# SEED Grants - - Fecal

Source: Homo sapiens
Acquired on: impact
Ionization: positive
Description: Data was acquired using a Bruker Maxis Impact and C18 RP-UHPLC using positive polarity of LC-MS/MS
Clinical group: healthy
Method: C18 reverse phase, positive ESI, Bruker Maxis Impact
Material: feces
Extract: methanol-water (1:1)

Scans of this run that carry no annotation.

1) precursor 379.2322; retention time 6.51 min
79.051:51 81.067:75 93.065:68 95.082:54 105.037:61 109.096:59 123.076:55 131.083:54 155.066:54 161.094:59 161.130:61 215.014:74 377.216:93 379.230:999

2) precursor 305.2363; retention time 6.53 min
81.067:289 93.067:529 95.082:464 105.066:255 107.081:670 109.097:411 119.081:350 121.097:999 123.112:272 133.096:429 135.112:338 147.112:255 149.128:781 163.141:303

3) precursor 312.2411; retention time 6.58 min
81.068:101 91.050:75 93.066:58 95.082:91 97.097:62 105.029:284 107.081:65 108.080:63 119.080:79 121.095:115 123.112:66 149.054:999 150.121:103 204.129:78

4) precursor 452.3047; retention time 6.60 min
89.057:234 101.092:81 107.067:84 111.040:126 145.116:217 155.064:999 156.067:90 157.080:229 163.127:352 173.075:156 217.099:164 255.149:113 317.183:189 449.271:106

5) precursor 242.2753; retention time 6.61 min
71.084:126 85.097:197 95.081:42 121.094:42 242.276:999

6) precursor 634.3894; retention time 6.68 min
87.040:211 103.035:879 121.060:224 131.066:212 133.080:386 147.060:345 163.069:248 165.085:417 233.181:809 235.111:202 277.205:999 278.208:253 365.121:614 634.391:388

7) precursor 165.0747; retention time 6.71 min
77.036:225 95.045:275 96.049:20 105.031:999 106.033:85

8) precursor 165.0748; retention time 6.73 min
77.036:210 95.045:282 105.031:999 106.034:77

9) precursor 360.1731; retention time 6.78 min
105.031:795 106.035:58 163.072:999 164.076:102

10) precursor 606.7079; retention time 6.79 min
89.058:637 121.063:377 124.078:208 133.083:999 144.075:281 165.087:170 166.088:247 177.109:578 221.135:205 247.201:536 291.226:377 407.196:280 451.222:240 495.247:243

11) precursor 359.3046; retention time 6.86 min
81.072:257 93.073:231 95.088:433 107.088:543 109.104:452 121.104:603 133.105:251 135.121:999 147.121:235 149.137:821 163.153:411 177.132:217 195.143:257 359.305:363

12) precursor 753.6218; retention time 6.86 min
135.121:69 149.137:111 163.153:88 177.169:63 195.144:104 209.160:64 249.192:77 263.208:78 323.283:102 341.294:160 359.305:999 360.308:288 749.972:198 750.473:139

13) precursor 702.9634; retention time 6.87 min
89.062:477 121.068:247 133.090:999 144.081:214 147.084:159 165.096:186 166.096:198 177.117:534 221.144:165 247.213:692 291.240:513 407.215:170 451.242:200 495.270:132

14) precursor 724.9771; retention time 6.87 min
89.062:479 121.068:236 133.090:999 144.081:233 147.084:172 165.096:213 166.095:206 177.118:555 221.145:174 247.213:710 291.240:545 407.215:142 451.242:184 495.270:127

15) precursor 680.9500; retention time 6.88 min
89.062:516 121.068:271 133.090:999 144.081:257 147.085:166 165.096:187 166.095:166 177.117:548 221.145:169 247.213:714 291.240:546 407.214:177 451.242:184 495.271:136

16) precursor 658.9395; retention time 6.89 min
89.063:589 121.069:313 133.091:999 144.082:205 147.086:176 165.097:193 166.097:154 177.118:536 221.146:139 247.214:728 291.241:501 407.217:198 451.245:209 495.272:141

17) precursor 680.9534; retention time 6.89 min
89.063:524 121.069:299 133.090:999 144.082:221 147.086:164 165.097:198 166.097:174 177.118:583 221.146:163 247.214:728 248.217:152 291.242:553 407.218:185 451.245:187

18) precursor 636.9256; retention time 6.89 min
89.063:559 121.069:373 133.091:999 144.082:248 147.086:207 165.097:241 166.097:206 177.118:549 221.146:173 247.214:793 291.242:539 407.217:208 451.246:249 495.273:162

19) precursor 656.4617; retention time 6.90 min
89.063:512 121.069:292 133.090:999 144.082:252 147.086:182 165.097:168 166.096:193 177.118:478 221.146:167 247.214:672 248.218:138 291.242:505 407.217:181 451.245:214

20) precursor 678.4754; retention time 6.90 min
89.063:552 121.068:235 133.090:999 144.082:296 147.086:203 149.101:146 165.097:171 166.097:227 177.118:528 221.146:170 247.214:671 291.242:510 407.217:222 451.245:232

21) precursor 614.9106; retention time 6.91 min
89.063:592 121.068:370 133.090:999 144.081:239 147.085:211 165.097:216 166.097:178 177.118:547 221.146:153 247.213:768 248.217:169 291.242:485 407.216:211 451.245:231

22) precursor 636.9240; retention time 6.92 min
89.063:557 121.069:326 133.090:999 144.082:273 147.085:204 165.097:234 166.096:155 177.118:530 221.146:176 247.213:742 291.241:500 407.215:192 451.244:211 495.272:134

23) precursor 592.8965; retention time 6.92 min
89.063:618 121.068:473 133.090:999 144.082:243 147.085:240 165.097:261 166.096:189 177.118:519 247.214:818 248.217:160 291.241:458 407.217:243 451.244:274 495.271:182

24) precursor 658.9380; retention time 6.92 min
89.063:486 121.069:309 133.090:999 144.082:224 147.085:198 149.101:147 165.096:155 166.096:161 177.117:520 221.147:156 247.214:578 291.242:482 407.217:176 451.243:171

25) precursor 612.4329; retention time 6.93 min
89.062:550 121.069:314 133.090:999 144.082:231 147.085:158 165.096:224 166.096:165 177.118:491 221.146:140 247.213:605 291.241:421 407.218:181 451.243:264 495.272:153

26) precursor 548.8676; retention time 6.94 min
89.063:667 121.068:617 133.090:999 144.081:201 147.084:239 165.095:269 177.117:432 247.213:843 257.173:523 291.240:443 407.215:271 451.243:267 495.270:198 546.382:229

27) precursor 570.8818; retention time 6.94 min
89.062:450 121.068:340 133.090:736 144.081:154 147.085:163 165.096:160 177.117:358 247.213:519 291.240:302 407.214:191 451.243:175 567.235:240 568.238:999 569.241:248

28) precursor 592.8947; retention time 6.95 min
89.062:569 121.068:432 133.090:999 144.082:236 147.084:222 149.101:176 165.096:186 177.118:424 247.213:640 291.241:371 407.216:193 451.242:231 589.406:259 590.411:224

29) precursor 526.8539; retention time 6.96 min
85.104:216 89.062:807 121.068:767 133.090:999 147.085:306 165.096:287 177.118:525 184.079:298 221.143:203 247.213:792 291.241:378 407.214:277 451.242:309 495.270:210

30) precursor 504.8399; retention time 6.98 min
89.062:530 121.068:729 133.090:826 135.086:224 147.084:293 149.100:280 165.096:423 177.117:506 247.212:625 291.240:355 407.214:286 451.245:272 501.352:251 502.355:999

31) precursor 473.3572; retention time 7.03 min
89.063:18 97.105:5 121.068:9 133.091:24 135.120:5 145.107:8 147.122:6 165.097:14 177.118:11 471.319:15 473.360:999

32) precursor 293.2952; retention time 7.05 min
81.073:440 93.073:297 95.089:999 107.090:346 109.105:972 121.106:338 123.121:566 135.122:226 137.138:242 149.137:349 151.117:149 151.153:152 163.155:183 205.202:130

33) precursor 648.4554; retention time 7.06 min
87.047:221 89.063:214 103.043:999 131.075:230 133.091:434 147.072:228 165.097:229 247.215:627 291.244:793 644.931:290 645.433:237 646.416:680 646.917:414 648.457:367

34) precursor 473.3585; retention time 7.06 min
85.105:13 89.063:43 95.089:7 105.073:7 133.091:62 135.123:10 144.083:11 165.098:56 166.097:8 177.119:25 289.174:10 471.311:20 471.356:18 473.362:999

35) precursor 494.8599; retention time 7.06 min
85.104:54 89.063:184 95.090:52 98.988:361 109.105:46 133.091:253 155.016:999 156.019:42 165.097:265 166.099:68 173.027:98 177.119:147 229.054:58 241.226:184

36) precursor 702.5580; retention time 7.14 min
85.104:92 89.063:467 113.136:89 117.095:69 127.152:82 133.090:999 134.094:67 177.118:534 221.146:152 315.301:84 503.323:84 685.531:267 686.534:134 702.559:452

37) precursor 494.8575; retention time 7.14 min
85.104:91 89.063:454 98.987:347 124.086:101 133.090:637 144.083:125 155.015:999 173.026:114 177.119:298 221.146:110 241.222:68 289.172:103 333.198:93 493.257:63

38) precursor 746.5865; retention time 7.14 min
85.104:102 89.063:463 113.136:94 117.095:91 127.152:79 133.090:999 134.094:85 177.118:592 221.147:163 271.272:81 315.300:107 729.558:282 730.564:142 746.586:628

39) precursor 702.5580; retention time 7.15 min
85.104:114 89.063:530 99.120:68 113.136:74 117.094:79 133.090:999 134.093:69 177.118:527 221.146:126 315.300:77 503.323:93 685.529:249 686.535:117 702.558:431

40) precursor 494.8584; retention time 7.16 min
85.104:145 89.063:579 95.089:102 98.987:338 133.090:797 144.081:150 155.015:999 155.105:94 166.097:98 173.027:113 177.118:361 221.148:123 289.174:105 333.198:110

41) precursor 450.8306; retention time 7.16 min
71.089:118 85.104:179 89.062:816 102.071:96 124.086:117 133.090:999 151.080:106 166.095:103 177.117:485 221.145:110 241.225:112 289.171:187 333.194:120 419.239:104

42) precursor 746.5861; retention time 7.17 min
85.104:102 89.063:397 113.136:74 117.095:75 133.090:999 134.093:73 177.118:511 221.145:147 271.273:79 315.300:104 547.351:74 729.560:236 730.561:130 746.585:591

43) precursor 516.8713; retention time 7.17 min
71.088:88 85.105:129 89.063:628 133.091:999 134.092:90 144.083:225 166.096:104 177.118:428 221.145:136 251.037:87 289.170:128 333.197:141 514.329:165 514.829:101

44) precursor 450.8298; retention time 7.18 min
71.088:143 85.104:199 89.063:779 103.043:124 120.085:470 133.091:999 144.081:177 151.080:168 166.094:382 177.118:464 241.225:203 289.173:196 333.200:143 437.249:124

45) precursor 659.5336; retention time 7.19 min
85.104:116 89.063:468 113.136:75 127.152:68 133.090:999 134.093:60 177.118:544 221.146:148 265.173:62 315.301:89 459.295:125 641.504:323 642.508:106 659.535:120

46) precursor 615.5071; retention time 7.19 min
85.104:112 89.063:486 113.136:60 117.094:66 127.152:68 133.090:999 134.094:60 177.118:473 221.146:108 315.300:62 415.267:162 597.477:273 598.480:107 615.507:72

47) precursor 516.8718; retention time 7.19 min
85.104:172 87.046:96 89.063:625 102.073:105 133.090:999 139.117:112 144.082:207 166.096:190 177.118:542 221.146:96 251.037:113 289.174:117 333.197:149 514.333:158

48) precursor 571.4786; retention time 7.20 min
71.089:62 85.104:138 89.063:494 113.136:63 127.152:54 133.090:999 134.094:65 177.118:478 221.146:118 315.299:59 327.213:53 371.239:217 553.448:287 554.452:76

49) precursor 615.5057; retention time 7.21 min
71.088:70 85.104:142 89.063:538 113.136:73 127.152:73 133.090:999 134.093:75 177.118:479 221.146:113 315.301:73 415.268:157 597.476:283 598.480:107 615.506:65

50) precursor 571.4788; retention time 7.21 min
85.104:155 89.063:527 113.136:74 117.095:59 127.152:73 133.090:999 134.094:68 177.118:538 221.146:104 315.301:67 327.212:56 371.240:234 553.448:305 554.453:100

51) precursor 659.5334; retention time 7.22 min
85.104:118 89.063:483 113.136:100 127.152:79 133.090:999 134.094:66 177.118:552 221.145:139 271.272:76 315.300:78 459.294:129 641.502:315 642.508:100 659.532:130

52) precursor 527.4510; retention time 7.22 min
71.089:77 85.104:162 89.063:570 127.153:59 133.090:999 134.094:59 177.118:469 221.146:84 239.158:57 283.185:77 315.300:57 327.212:318 509.421:233 510.425:71

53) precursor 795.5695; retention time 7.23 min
89.063:9 133.090:18 134.094:5 177.119:9 792.622:12 795.569:999

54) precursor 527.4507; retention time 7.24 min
71.088:80 85.104:190 89.063:624 113.136:70 133.090:999 134.094:67 177.118:415 221.146:77 239.157:55 283.185:57 315.300:56 327.212:280 328.215:59 509.420:236

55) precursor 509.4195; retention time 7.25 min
85.104:186 89.063:717 104.110:86 133.090:999 134.094:67 161.138:68 177.118:379 184.079:83 221.147:75 289.172:77 327.210:88 333.195:116 506.372:81 507.346:93

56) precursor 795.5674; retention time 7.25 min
89.063:10 133.090:19 134.094:6 177.118:9 792.620:10 795.568:999

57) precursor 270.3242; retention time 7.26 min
71.088:70 85.104:166 86.107:29 161.076:26 207.062:44 270.324:999

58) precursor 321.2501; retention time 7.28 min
107.089:46 145.020:44 181.046:58 189.049:48 193.129:86 203.064:41 205.095:46 207.061:61 233.079:82 251.094:44 277.105:57 318.716:136 319.222:62 321.251:999

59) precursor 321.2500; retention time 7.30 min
95.091:69 109.106:75 110.108:79 163.035:77 183.083:55 234.080:76 251.085:132 318.716:197 321.250:999

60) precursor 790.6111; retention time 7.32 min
85.104:99 89.063:513 113.136:86 117.094:99 127.153:84 133.090:999 177.117:564 183.216:183 221.145:148 271.271:115 315.298:109 773.583:233 774.588:124 790.610:665

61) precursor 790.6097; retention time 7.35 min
85.104:92 89.062:400 117.095:99 133.090:999 177.117:515 183.216:235 221.145:162 227.244:78 265.172:75 271.271:113 315.299:102 773.583:198 774.586:109 790.610:638

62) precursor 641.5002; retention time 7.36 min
71.088:78 85.104:102 89.062:703 117.094:81 133.090:999 134.093:121 177.118:457 183.216:142 221.144:77 227.245:70 270.322:75 325.208:175 337.115:73 638.435:119

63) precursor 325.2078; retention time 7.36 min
184.209:63 186.227:622 187.230:91 207.023:57 251.090:56 269.143:128 325.208:999

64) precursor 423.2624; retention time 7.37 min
89.063:23 134.988:108 152.999:435 162.984:347 180.995:999 181.998:45 199.006:145 237.059:47

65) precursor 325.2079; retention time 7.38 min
186.226:914 187.231:153 269.144:163 325.208:999

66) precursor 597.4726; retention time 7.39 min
71.088:115 85.103:131 89.062:673 117.095:77 127.151:65 133.089:999 177.118:388 183.217:134 221.144:56 227.243:50 384.257:70 594.410:73 595.268:58 595.370:58

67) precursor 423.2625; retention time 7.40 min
134.988:135 152.999:470 162.984:352 180.995:999 181.998:53 199.006:141 237.059:42

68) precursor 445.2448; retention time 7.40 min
179.073:48 259.042:44 315.106:53 333.117:34 389.181:72 443.347:999 445.245:150

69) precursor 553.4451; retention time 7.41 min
71.088:74 85.104:198 89.062:838 111.118:77 127.153:96 133.089:999 134.094:90 177.117:417 183.217:164 221.146:66 327.213:74 340.228:190 340.733:97 551.402:104

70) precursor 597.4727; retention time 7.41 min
85.104:164 89.062:720 117.093:74 133.090:999 177.117:466 183.216:127 375.151:75 384.255:155 384.756:89 470.278:93 531.401:109 594.415:79 595.271:230 595.367:100

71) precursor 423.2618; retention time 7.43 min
89.062:24 134.988:134 152.999:513 162.984:364 180.995:999 181.998:49 199.006:146 237.059:36

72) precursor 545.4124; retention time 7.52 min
89.062:10 133.089:12 144.080:5 177.116:8 487.376:13 543.397:23 545.413:999

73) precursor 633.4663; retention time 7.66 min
89.062:14 133.088:19 166.094:10 177.115:14 261.114:15 262.120:18 409.138:11 410.137:16 508.209:9 630.251:80 630.442:11 631.254:33 631.460:49 633.467:999

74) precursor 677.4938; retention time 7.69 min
89.062:12 133.089:20 177.116:7 311.301:41 312.304:9 337.111:11 349.187:6 365.142:21 393.219:9 437.241:12 674.442:8 675.427:9 675.481:16 677.493:999

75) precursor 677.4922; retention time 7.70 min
89.061:9 133.089:15 177.116:6 311.299:32 312.305:12 337.112:10 349.193:7 365.143:27 366.148:7 393.219:10 437.240:7 481.272:10 675.430:12 677.493:999

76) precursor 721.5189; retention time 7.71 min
89.062:7 131.072:5 133.090:15 177.117:9 311.300:15 718.441:5 718.471:7 719.463:10 719.504:13 721.520:999

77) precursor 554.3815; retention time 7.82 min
95.086:10 117.056:14 117.093:20 133.088:20 175.137:16 177.117:14 313.202:13 347.298:8 389.258:16 447.300:12 505.341:14 551.368:23 552.686:10 554.381:999

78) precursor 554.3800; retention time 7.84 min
89.062:12 117.093:30 133.089:18 157.103:12 175.135:18 327.209:11 389.259:14 447.301:16 455.355:12 505.338:18 551.345:10 551.386:14 552.375:10 554.382:999

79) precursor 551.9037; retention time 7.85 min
95.090:61 117.057:61 117.091:67 135.118:66 175.141:80 313.201:61 389.257:102 447.302:99 448.310:61 505.341:71 549.261:311 549.385:999 550.257:80 550.383:430

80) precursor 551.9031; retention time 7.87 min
89.063:42 115.075:64 117.093:141 133.091:50 175.138:51 313.201:43 389.258:37 447.301:58 455.359:67 505.343:44 549.261:179 549.383:999 550.261:57 550.389:363

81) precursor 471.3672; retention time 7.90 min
121.105:30 149.137:28 151.004:27 251.053:28 307.112:61 337.104:28 363.176:46 381.321:25 411.328:75 427.326:42 437.349:57 455.366:26 469.345:42 471.370:999

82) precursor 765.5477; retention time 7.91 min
89.062:12 133.090:15 149.062:8 265.258:16 311.300:18 357.284:14 449.306:59 450.313:24 761.495:11 762.501:22 762.993:8 763.528:44 764.007:12 765.544:999

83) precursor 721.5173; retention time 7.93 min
89.061:15 131.073:5 133.089:15 265.257:5 308.294:6 311.297:13 349.185:6 481.273:6 525.296:6 684.926:5 718.483:16 719.449:23 719.491:28 721.517:999

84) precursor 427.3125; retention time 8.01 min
98.987:55 109.103:59 121.101:53 147.121:51 152.997:51 325.260:53 341.276:50 381.318:175 425.331:67 427.310:999

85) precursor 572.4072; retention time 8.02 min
117.092:817 133.087:334 149.136:251 157.121:287 175.135:701 233.175:320 279.238:427 313.203:266 337.107:530 389.260:302 555.447:296 569.381:999 570.353:249 570.396:330

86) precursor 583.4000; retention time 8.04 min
117.093:22 133.087:9 157.105:10 175.135:14 313.200:8 331.212:7 389.255:15 447.298:10 505.340:13 506.349:8 563.382:13 580.377:11 581.378:19 583.401:999

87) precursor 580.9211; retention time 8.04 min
117.093:999 175.136:831 233.178:615 313.205:262 389.253:393 447.296:296 505.339:354 545.367:211 563.382:351 577.384:494 577.878:804 578.378:275 579.348:305 579.393:557

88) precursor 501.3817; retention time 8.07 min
137.095:18 149.097:16 158.968:24 226.953:16 498.278:30 498.352:17 499.376:82 501.381:999

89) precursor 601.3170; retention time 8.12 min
179.069:112 259.038:150 315.100:353 316.102:40 443.184:38 471.180:97 499.248:94 500.250:27 501.261:52 527.243:154 528.246:47 545.254:141 546.254:43 601.317:999

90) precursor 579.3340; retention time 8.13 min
152.996:63 162.981:67 180.992:408 199.002:85 216.992:84 219.007:76 235.002:311 237.055:61 244.987:180 262.998:999 264.003:82 319.061:123 375.122:63 449.200:75

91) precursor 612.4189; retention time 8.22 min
95.085:13 117.092:40 142.938:12 175.135:30 215.128:13 279.235:14 582.398:12 597.452:16 609.340:36 609.414:52 609.862:12 609.909:23 610.418:33 612.418:999
